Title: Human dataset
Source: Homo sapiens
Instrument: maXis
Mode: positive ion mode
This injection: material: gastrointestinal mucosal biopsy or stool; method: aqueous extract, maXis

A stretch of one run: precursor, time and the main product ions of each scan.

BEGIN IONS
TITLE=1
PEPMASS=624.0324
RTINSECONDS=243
393.9695 3
413.9761 3
415.9724 2
455.9860 2
475.9925 2
477.9879 4
540.0050 11
558.0163 4
622.0287 100
624.0341 2
END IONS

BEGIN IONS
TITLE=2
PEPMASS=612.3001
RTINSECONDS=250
110.0704 45
120.0784 21
136.0750 22
166.0613 30
207.1211 19
235.1184 37
237.1225 100
238.1266 22
265.1172 21
443.2260 14
END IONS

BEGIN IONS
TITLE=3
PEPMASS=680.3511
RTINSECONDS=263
156.0728 35
173.1266 47
174.1282 23
183.1477 29
211.1449 30
253.1255 50
580.2952 35
602.0316 21
622.0240 100
623.0308 20
END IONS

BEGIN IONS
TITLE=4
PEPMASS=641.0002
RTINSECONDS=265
129.0991 34
171.1166 22
200.1404 24
213.1595 25
226.1158 31
325.1850 19
381.6798 20
432.9779 18
571.0075 23
602.0213 100
END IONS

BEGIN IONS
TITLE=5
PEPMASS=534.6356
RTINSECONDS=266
129.1013 100
136.0732 26
158.0962 26
173.1268 33
223.1515 29
227.1031 47
275.1687 34
313.1550 23
375.1711 23
460.2535 23
END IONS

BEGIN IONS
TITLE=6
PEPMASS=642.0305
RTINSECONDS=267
129.1042 47
183.1508 38
199.1059 35
226.1192 63
227.1177 46
297.1933 35
325.1819 46
352.6978 40
546.2973 71
602.0162 100
END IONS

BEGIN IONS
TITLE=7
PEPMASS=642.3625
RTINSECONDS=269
115.0861 39
171.1096 43
183.1446 44
226.1174 88
227.1090 42
229.1180 49
324.1932 43
325.1846 79
546.3025 40
602.0226 100
END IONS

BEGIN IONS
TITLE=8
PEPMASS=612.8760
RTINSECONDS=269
120.0797 26
129.1021 36
199.0929 22
205.0946 22
215.1370 100
345.1476 20
439.2264 24
527.3225 19
585.3207 19
612.8697 20
END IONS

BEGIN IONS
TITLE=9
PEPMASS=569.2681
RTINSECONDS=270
110.0711 49
120.0806 33
136.0748 55
174.0888 18
192.1002 20
207.1183 24
228.1337 18
235.1166 38
237.1224 100
265.1166 33
END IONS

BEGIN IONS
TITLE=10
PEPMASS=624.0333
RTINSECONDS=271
393.9696 2
415.9707 2
455.9868 2
475.9931 3
477.9886 5
540.0047 11
541.0060 2
558.0157 4
622.0288 100
624.0322 3
END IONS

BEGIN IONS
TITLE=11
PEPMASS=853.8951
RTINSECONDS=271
110.0714 30
228.1398 33
229.1167 45
237.1204 60
265.1194 100
575.2577 34
598.2825 32
647.8029 39
695.7972 38
853.9039 90
END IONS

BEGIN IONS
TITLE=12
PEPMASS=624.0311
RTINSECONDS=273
393.9688 2
413.9750 2
455.9864 3
475.9923 5
477.9882 5
540.0045 15
541.0052 2
558.0159 5
622.0285 100
624.0298 3
END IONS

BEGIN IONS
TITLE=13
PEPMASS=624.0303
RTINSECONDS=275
393.9711 3
415.9738 2
455.9866 2
475.9916 3
477.9885 4
540.0051 11
541.0040 2
558.0154 4
622.0286 100
624.0336 3
END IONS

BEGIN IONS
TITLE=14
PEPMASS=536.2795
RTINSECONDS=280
104.0513 19
120.0798 68
147.1105 26
171.1120 19
206.0979 43
248.1601 25
251.1200 100
279.1136 18
446.2570 44
447.2610 19
END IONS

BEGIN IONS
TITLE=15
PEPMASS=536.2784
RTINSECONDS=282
104.0514 25
120.0798 58
129.1011 23
147.1139 17
206.0994 36
248.1603 35
251.1207 100
279.1169 43
349.2080 29
446.2588 44
END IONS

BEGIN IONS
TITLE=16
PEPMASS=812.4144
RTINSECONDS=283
120.0784 27
199.1070 38
233.1630 29
261.1561 33
318.1646 100
325.1830 19
330.1777 52
466.2276 22
477.2509 20
558.7802 20
END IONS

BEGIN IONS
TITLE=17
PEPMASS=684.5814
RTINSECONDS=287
110.0711 24
120.0800 17
129.1008 17
157.1305 14
185.1227 17
247.1063 14
258.1423 20
397.1730 15
622.0247 100
623.0262 21
END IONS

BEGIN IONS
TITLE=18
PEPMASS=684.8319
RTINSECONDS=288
110.0697 53
120.0814 28
257.1329 15
285.1402 20
304.1277 14
574.2913 14
584.2718 16
622.0211 100
623.0319 37
676.9376 15
END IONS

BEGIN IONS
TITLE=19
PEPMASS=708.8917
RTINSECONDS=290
120.0797 82
129.1010 80
233.1635 95
234.1685 42
261.1568 100
262.1624 24
270.1467 22
317.1858 18
397.2101 19
401.2346 22
END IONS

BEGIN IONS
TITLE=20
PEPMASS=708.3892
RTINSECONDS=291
120.0789 62
185.1292 22
187.1070 16
213.0908 16
216.1336 24
233.1618 100
261.1573 56
310.1804 18
401.2198 15
622.0244 16
END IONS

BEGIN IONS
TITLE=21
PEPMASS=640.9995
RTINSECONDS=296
100.0778 32
115.0994 34
159.0900 32
241.1113 30
355.2104 44
383.2174 32
420.9966 30
602.0184 100
604.3201 41
622.0474 31
END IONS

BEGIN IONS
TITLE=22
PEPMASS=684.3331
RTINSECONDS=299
104.0549 20
110.0884 14
129.1044 29
209.1064 14
212.1005 17
213.0851 23
283.1401 19
622.0251 100
623.0294 15
645.8463 16
END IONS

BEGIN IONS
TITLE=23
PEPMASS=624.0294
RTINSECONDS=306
393.9687 3
413.9750 2
415.9711 2
455.9856 3
475.9933 3
477.9884 4
540.0048 12
558.0159 4
622.0281 100
624.0312 3
END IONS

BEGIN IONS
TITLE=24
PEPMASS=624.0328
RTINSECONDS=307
393.9695 3
415.9712 2
455.9854 3
475.9914 3
477.9884 5
540.0048 12
541.0030 2
558.0155 4
622.0283 100
624.0312 2
END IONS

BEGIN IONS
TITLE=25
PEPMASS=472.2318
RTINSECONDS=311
104.0501 24
120.0796 71
171.1138 22
185.0902 24
203.1021 27
206.0972 61
221.1102 20
251.1219 100
252.1184 20
279.1128 49
END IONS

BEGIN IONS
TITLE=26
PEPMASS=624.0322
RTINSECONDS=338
393.9698 3
413.9770 2
415.9706 2
455.9854 3
475.9930 3
477.9879 5
540.0050 12
558.0165 4
622.0281 100
624.0306 2
END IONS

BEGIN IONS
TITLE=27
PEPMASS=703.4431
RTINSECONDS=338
120.0818 40
129.1028 61
157.0965 46
187.1443 55
215.1399 61
217.1359 50
245.1316 87
310.2136 39
441.2547 100
622.0287 49
END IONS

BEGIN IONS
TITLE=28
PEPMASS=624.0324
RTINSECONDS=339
393.9715 3
415.9732 2
455.9862 3
475.9933 3
477.9887 6
540.0056 14
541.0071 2
558.0137 4
622.0283 100
624.0317 2
END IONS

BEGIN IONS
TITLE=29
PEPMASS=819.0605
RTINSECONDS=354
110.0685 25
120.0799 38
129.1015 22
171.1123 23
199.1078 37
221.1137 25
266.1281 22
300.1528 35
318.1657 100
516.2329 21
END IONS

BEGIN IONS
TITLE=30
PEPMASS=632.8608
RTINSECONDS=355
102.0676 28
124.0764 19
133.0853 100
134.0927 19
139.0283 20
146.0954 21
155.0983 19
159.0906 27
177.1116 48
190.1184 21
END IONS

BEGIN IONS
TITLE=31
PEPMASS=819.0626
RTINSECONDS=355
110.0715 27
120.0800 22
171.1124 27
199.1068 34
282.1414 26
300.1549 28
318.1645 100
337.1982 23
365.1920 21
436.2292 22
END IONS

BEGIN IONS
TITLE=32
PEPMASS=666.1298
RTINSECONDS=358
102.0674 59
124.0821 31
133.0858 100
144.0763 34
146.0926 28
155.0968 45
177.1109 69
188.1045 25
622.0294 99
623.0296 38
END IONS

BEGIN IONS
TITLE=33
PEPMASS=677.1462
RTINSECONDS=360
102.0662 67
124.0785 64
133.0837 100
134.0933 23
144.0757 51
155.0952 30
177.1114 58
188.1042 23
210.1178 23
232.1311 22
END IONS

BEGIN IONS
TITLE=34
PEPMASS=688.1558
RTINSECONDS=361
102.0645 33
124.0807 38
133.0850 79
144.0765 35
146.0918 38
155.0979 48
166.0896 43
177.1106 100
188.1013 27
622.0240 41
END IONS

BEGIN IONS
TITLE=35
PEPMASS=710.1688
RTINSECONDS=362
102.0678 48
124.0800 33
133.0864 100
137.0636 16
144.0748 26
146.0905 33
166.0879 19
177.1107 52
188.1005 18
190.1191 16
END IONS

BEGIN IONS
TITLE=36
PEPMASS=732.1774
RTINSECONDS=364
102.0665 41
124.0786 36
133.0849 100
144.0747 35
146.0940 27
155.0968 31
166.0884 57
177.1100 62
188.1025 20
221.1363 21
END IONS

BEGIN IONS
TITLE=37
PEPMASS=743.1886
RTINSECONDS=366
102.0659 46
124.0789 57
133.0854 100
144.0774 18
146.0927 24
155.0976 35
166.0906 20
174.0703 18
177.1101 58
196.0870 18
END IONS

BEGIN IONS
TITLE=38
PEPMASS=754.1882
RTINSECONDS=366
102.0667 36
124.0804 27
133.0850 100
144.0753 40
166.0907 47
177.1121 56
188.1023 29
210.1143 29
752.4175 30
754.1787 67
END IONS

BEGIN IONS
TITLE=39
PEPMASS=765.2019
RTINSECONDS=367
102.0669 40
124.0789 46
131.0693 21
133.0861 100
146.0938 34
155.0994 25
166.0882 36
177.1121 57
188.0993 26
210.1145 25
END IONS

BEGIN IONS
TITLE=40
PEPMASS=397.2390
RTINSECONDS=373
179.9610 59
186.9805 59
224.9068 64
251.0769 63
252.9251 100
277.8872 63
280.0945 66
295.9704 73
315.1556 59
320.0786 62
END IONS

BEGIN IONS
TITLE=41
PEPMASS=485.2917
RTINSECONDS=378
102.0638 39
133.0869 58
144.0777 37
152.0586 52
174.0717 100
177.1089 39
188.1027 46
233.0693 67
277.0957 64
469.7545 39
END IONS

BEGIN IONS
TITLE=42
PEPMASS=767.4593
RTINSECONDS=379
133.0842 87
144.0760 50
146.0939 36
166.0899 89
177.1123 100
188.1014 38
210.1150 27
221.1343 29
232.1283 41
235.7910 27
END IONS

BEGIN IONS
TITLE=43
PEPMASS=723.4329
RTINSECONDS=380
102.0655 40
124.0788 42
129.1033 33
133.0852 100
144.0769 41
146.0938 38
166.0884 31
177.1107 73
188.0996 39
232.1280 35
END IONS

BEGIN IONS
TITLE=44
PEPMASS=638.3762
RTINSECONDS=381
102.0665 46
124.0800 42
133.0851 100
144.0760 36
146.0941 21
166.0880 24
177.1109 57
188.1009 18
210.1120 17
221.1358 14
END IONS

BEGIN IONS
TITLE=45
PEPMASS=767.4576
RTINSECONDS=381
102.0656 42
124.0784 57
129.1033 51
133.0858 84
144.0751 80
146.0927 64
166.0876 100
177.1101 73
210.1160 43
221.1388 38
END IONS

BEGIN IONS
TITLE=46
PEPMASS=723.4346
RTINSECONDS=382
102.0655 47
124.0803 48
133.0838 76
144.0759 51
146.0931 56
155.0991 42
166.0888 47
177.1108 100
188.1024 45
190.1219 60
END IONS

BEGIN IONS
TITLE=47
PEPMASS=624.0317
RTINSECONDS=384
393.9701 3
413.9763 2
455.9885 3
475.9914 3
477.9881 5
540.0051 11
541.0090 2
558.0162 4
622.0288 100
624.0321 3
END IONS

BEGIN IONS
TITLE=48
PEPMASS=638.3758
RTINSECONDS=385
102.0665 45
124.0804 55
133.0843 100
144.0764 50
146.0950 25
166.0896 43
175.0837 25
177.1090 57
188.1052 23
232.1253 28
END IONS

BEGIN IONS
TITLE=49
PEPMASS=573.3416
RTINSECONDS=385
102.0659 76
124.0780 62
133.0850 100
144.0740 45
146.0922 45
152.0583 52
166.0862 50
168.1086 39
177.1112 66
221.1373 41
END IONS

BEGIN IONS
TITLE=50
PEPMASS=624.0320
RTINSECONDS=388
393.9716 3
413.9790 2
455.9841 3
475.9921 3
477.9870 5
540.0057 11
541.0091 2
558.0168 5
622.0288 100
624.0310 2
END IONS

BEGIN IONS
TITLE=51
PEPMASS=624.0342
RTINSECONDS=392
393.9709 4
413.9760 2
455.9857 3
475.9952 3
477.9899 4
540.0051 12
541.0080 2
558.0176 4
622.0289 100
624.0343 3
END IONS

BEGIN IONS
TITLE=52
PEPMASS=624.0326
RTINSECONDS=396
393.9707 4
413.9750 2
415.9738 2
455.9860 2
475.9947 3
477.9884 5
540.0053 13
558.0154 5
622.0287 100
624.0322 3
END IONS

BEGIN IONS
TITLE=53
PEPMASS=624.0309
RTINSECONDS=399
331.9515 2
393.9716 3
415.9713 2
455.9873 2
475.9915 3
477.9890 5
540.0037 12
558.0151 4
622.0287 100
624.0311 2
END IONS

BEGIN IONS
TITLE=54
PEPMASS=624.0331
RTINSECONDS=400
331.9519 2
393.9702 3
455.9849 3
475.9941 4
477.9877 6
540.0035 14
541.0059 2
558.0166 5
622.0282 100
624.0324 3
END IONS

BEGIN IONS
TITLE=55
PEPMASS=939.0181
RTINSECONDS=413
120.0800 100
129.1019 65
216.0961 31
242.1490 37
286.1403 33
716.4390 28
716.9462 27
823.5068 29
824.0021 31
824.5138 31
END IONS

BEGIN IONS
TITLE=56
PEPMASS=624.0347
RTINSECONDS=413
351.9594 2
393.9703 4
415.9710 3
455.9874 2
475.9924 4
477.9881 7
540.0042 14
558.0173 5
622.0287 100
624.0327 3
END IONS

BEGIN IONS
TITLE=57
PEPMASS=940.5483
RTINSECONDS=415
120.0800 100
129.1035 62
216.0973 58
259.1051 41
286.1370 36
356.1517 51
716.4456 32
823.5105 36
824.0024 41
840.3895 38
END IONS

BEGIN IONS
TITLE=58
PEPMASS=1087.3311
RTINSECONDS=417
102.0567 32
120.0817 100
129.1037 56
547.2458 31
716.4552 38
823.4998 53
823.9993 32
889.0251 52
997.0791 35
1048.0824 33
END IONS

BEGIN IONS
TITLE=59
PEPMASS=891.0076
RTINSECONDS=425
110.0717 26
115.0503 26
120.0800 58
129.1009 100
166.0605 24
173.1319 34
187.0675 26
209.0914 25
427.7404 25
879.4232 24
END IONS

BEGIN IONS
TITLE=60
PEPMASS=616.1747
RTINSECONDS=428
144.9785 9
155.1015 12
175.0846 9
190.0820 9
263.1485 10
460.7354 9
557.1597 33
558.1662 17
561.3129 10
616.1672 100
END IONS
